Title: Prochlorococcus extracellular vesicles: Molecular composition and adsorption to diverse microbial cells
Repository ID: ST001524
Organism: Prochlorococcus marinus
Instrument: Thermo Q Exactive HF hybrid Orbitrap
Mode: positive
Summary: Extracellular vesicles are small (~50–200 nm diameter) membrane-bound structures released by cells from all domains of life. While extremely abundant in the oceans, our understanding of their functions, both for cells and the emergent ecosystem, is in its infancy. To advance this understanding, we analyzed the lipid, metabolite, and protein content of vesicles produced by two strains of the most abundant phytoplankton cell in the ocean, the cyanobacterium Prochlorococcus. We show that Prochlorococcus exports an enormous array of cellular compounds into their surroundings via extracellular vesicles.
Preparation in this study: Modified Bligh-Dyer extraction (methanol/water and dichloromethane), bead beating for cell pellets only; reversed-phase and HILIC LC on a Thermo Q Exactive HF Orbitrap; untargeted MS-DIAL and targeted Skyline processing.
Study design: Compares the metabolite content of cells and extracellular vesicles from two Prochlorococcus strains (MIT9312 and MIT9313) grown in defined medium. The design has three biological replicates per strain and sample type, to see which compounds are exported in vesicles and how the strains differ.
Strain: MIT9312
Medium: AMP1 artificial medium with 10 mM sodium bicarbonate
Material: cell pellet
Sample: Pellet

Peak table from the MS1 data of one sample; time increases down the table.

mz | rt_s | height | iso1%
614.082 | 734 | 9.0e4 | -
203.114 | 734 | 9.0e4 | -
215.051 | 734 | 8.8e4 | -
347.031 | 734 | 6.4e4 | -
220.024 | 734 | 6.1e4 | -
169.109 | 734 | 6.1e4 | -
593.110 | 734 | 5.8e4 | -
649.068 | 734 | 5.7e4 | -
95.025 | 734 | 5.4e4 | -
272.018 | 735 | 1.6e5 | -
305.029 | 735 | 1.5e5 | -
221.041 | 735 | 1.5e5 | -
322.037 | 735 | 1.4e5 | -
104.107 | 735 | 1.2e5 | -
202.090 | 735 | 9.7e4 | -
228.028 | 735 | 9.6e4 | -
323.002 | 735 | 9.1e4 | -
220.101 | 735 | 8.6e4 | -
279.049 | 735 | 8.4e4 | -
615.080 | 735 | 7.4e4 | -
460.036 | 735 | 7.4e4 | -
274.013 | 735 | 6.7e4 | -
205.108 | 735 | 5.6e4 | -
177.051 | 736 | 3.5e5 | 12
228.991 | 736 | 1.3e5 | -
599.064 | 736 | 1.2e5 | 63
147.113 | 736 | 6.9e4 | -
230.991 | 736 | 6.3e4 | -
370.058 | 736 | 6.3e4 | -
157.061 | 736 | 6.1e4 | -
181.015 | 736 | 6.0e4 | -
88.040 | 737 | 4.2e5 | -
444.059 | 737 | 3.9e5 | 36
178.009 | 737 | 2.1e5 | -
422.089 | 737 | 1.8e5 | 26
577.096 | 737 | 1.2e5 | 54
466.040 | 737 | 9.6e4 | -
280.045 | 737 | 9.3e4 | -
313.031 | 737 | 8.4e4 | -
213.018 | 737 | 8.4e4 | -
